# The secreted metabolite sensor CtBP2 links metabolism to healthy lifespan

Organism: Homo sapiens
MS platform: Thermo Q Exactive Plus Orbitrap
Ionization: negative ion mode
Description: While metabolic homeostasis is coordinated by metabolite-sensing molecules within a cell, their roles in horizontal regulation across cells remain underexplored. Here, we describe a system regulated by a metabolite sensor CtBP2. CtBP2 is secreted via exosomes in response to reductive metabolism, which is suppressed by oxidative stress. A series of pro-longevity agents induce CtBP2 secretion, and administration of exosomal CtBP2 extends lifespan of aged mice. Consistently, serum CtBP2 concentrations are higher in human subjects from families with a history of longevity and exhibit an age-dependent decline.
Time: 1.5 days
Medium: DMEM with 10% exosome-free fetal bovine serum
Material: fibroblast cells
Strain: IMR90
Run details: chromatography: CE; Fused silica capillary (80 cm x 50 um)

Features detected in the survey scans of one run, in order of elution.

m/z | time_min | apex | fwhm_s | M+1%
222.077 | 6.79 | 6.8e3 | 3 | -
655.572 | 6.79 | 6.8e3 | 2 | -
405.050 | 6.79 | 5.6e3 | 4 | -
502.030 | 6.80 | 1.2e5 | 5 | 12
75.561 | 6.80 | 1.5e4 | 5 | -
263.128 | 6.80 | 9.0e3 | 3 | -
524.012 | 6.80 | 4.9e3 | 5 | -
261.109 | 6.81 | 5.4e4 | 3 | 16
600.007 | 6.81 | 5.4e4 | 3 | 8
236.093 | 6.81 | 5.1e4 | 3 | 14
907.091 | 6.81 | 2.1e4 | 5 | -
359.086 | 6.81 | 8.9e3 | 3 | -
94.981 | 6.82 | 4.5e4 | 5 | -
243.098 | 6.82 | 4.2e4 | 3 | 10
697.983 | 6.82 | 2.6e4 | 2 | 11
202.108 | 6.82 | 2.5e4 | 2 | -
795.961 | 6.82 | 9.1e3 | 2 | -
200.129 | 6.83 | 8.2e3 | 3 | -
202.108 | 6.83 | 5.0e4 | 3 | 12
176.936 | 6.83 | 2.9e4 | 4 | -
250.093 | 6.83 | 8.4e3 | 3 | -
475.989 | 6.83 | 7.3e3 | 6 | -
265.148 | 6.84 | 1.2e5 | 3 | 13
272.054 | 6.84 | 4.9e4 | 3 | 9
363.124 | 6.84 | 2.4e4 | 3 | 16
229.083 | 6.84 | 1.1e4 | 3 | -
158.925 | 6.84 | 9.2e3 | 11 | -
370.031 | 6.84 | 8.6e3 | 4 | -
171.006 | 6.84 | 8.6e3 | 3 | -
565.984 | 6.84 | 6.6e3 | 2 | -
338.988 | 6.84 | 5.8e3 | 3 | -
241.012 | 6.85 | 2.8e4 | 3 | 7
185.154 | 6.85 | 7.3e3 | 4 | -
886.170 | 6.85 | 6.9e3 | 4 | 28
108.996 | 6.86 | 3.5e4 | 16 | -
154.027 | 6.86 | 2.2e4 | 2 | -
75.561 | 6.86 | 1.8e4 | 4 | -
483.238 | 6.86 | 5.7e3 | 2 | -
217.083 | 6.87 | 1.2e5 | 3 | 11
315.060 | 6.87 | 2.0e4 | 3 | -
413.036 | 6.87 | 7.7e3 | 3 | -
391.571 | 6.88 | 4.5e4 | 3 | 32
176.936 | 6.88 | 3.5e4 | 5 | -
784.149 | 6.88 | 3.3e4 | 3 | 31
76.970 | 6.88 | 1.9e4 | 6 | -
252.004 | 6.88 | 1.7e4 | 4 | -
201.113 | 6.88 | 1.3e4 | 3 | 12
555.994 | 6.88 | 5.9e3 | 5 | -
447.958 | 6.88 | 5.3e3 | 3 | -
154.027 | 6.89 | 5.2e4 | 3 | -
75.561 | 6.89 | 1.7e4 | 4 | -
220.065 | 6.89 | 1.7e4 | 4 | -
168.043 | 6.89 | 1.5e4 | 4 | -
236.902 | 6.89 | 1.1e4 | 18 | -
882.127 | 6.89 | 7.4e3 | 3 | -
349.981 | 6.89 | 6.5e3 | 3 | -
545.935 | 6.89 | 5.8e3 | 4 | -
643.911 | 6.89 | 5.6e3 | 3 | -
334.879 | 6.90 | 1.4e4 | 10 | -
414.845 | 6.90 | 5.0e3 | 9 | -
512.822 | 6.91 | 1.6e4 | 9 | -
249.055 | 6.91 | 6.9e3 | 4 | -
108.996 | 6.92 | 3.5e4 | 4 | -
432.856 | 6.92 | 8.3e3 | 9 | -
423.029 | 6.92 | 8.1e3 | 4 | -
98.974 | 6.92 | 7.8e3 | 18 | -
206.067 | 6.92 | 5.8e3 | 2 | -
352.890 | 6.92 | 5.4e3 | 9 | -
258.038 | 6.93 | 5.8e4 | 3 | 7
229.083 | 6.93 | 1.2e4 | 4 | 16
171.006 | 6.93 | 1.0e4 | 3 | -
356.015 | 6.93 | 1.0e4 | 4 | -
161.057 | 6.93 | 8.9e3 | 3 | -
261.028 | 6.93 | 7.5e3 | 3 | -
196.950 | 6.93 | 5.0e3 | 22 | -
610.799 | 6.94 | 2.1e4 | 9 | -
586.854 | 6.94 | 1.1e4 | 9 | -
206.067 | 6.94 | 6.7e3 | 2 | -
510.859 | 6.94 | 5.2e3 | 9 | -
203.067 | 6.95 | 8.8e3 | 4 | -
140.011 | 6.95 | 5.9e3 | 3 | -
389.290 | 6.95 | 4.9e3 | 26 | 29
108.996 | 6.96 | 3.7e4 | 3 | -
73.029 | 6.96 | 1.2e4 | 10 | -
96.968 | 6.96 | 6.5e3 | 6 | -
80.963 | 6.96 | 5.6e3 | 4 | -
259.013 | 6.96 | 5.4e3 | 4 | -
338.988 | 6.96 | 2.9e4 | 4 | 6
436.965 | 6.96 | 1.7e4 | 4 | 12
534.942 | 6.96 | 1.4e4 | 4 | 9
632.919 | 6.96 | 5.0e3 | 4 | -
241.012 | 6.97 | 1.5e5 | 4 | 7
75.561 | 6.97 | 1.8e4 | 3 | -
246.073 | 6.97 | 7.3e3 | 4 | -
171.139 | 6.98 | 3.2e4 | 4 | 9
188.093 | 6.98 | 2.0e4 | 4 | 9
140.012 | 7.00 | 2.7e5 | 3 | 2
237.989 | 7.00 | 1.0e5 | 4 | 3
335.965 | 7.00 | 3.3e4 | 4 | -
531.919 | 7.00 | 2.3e4 | 4 | -
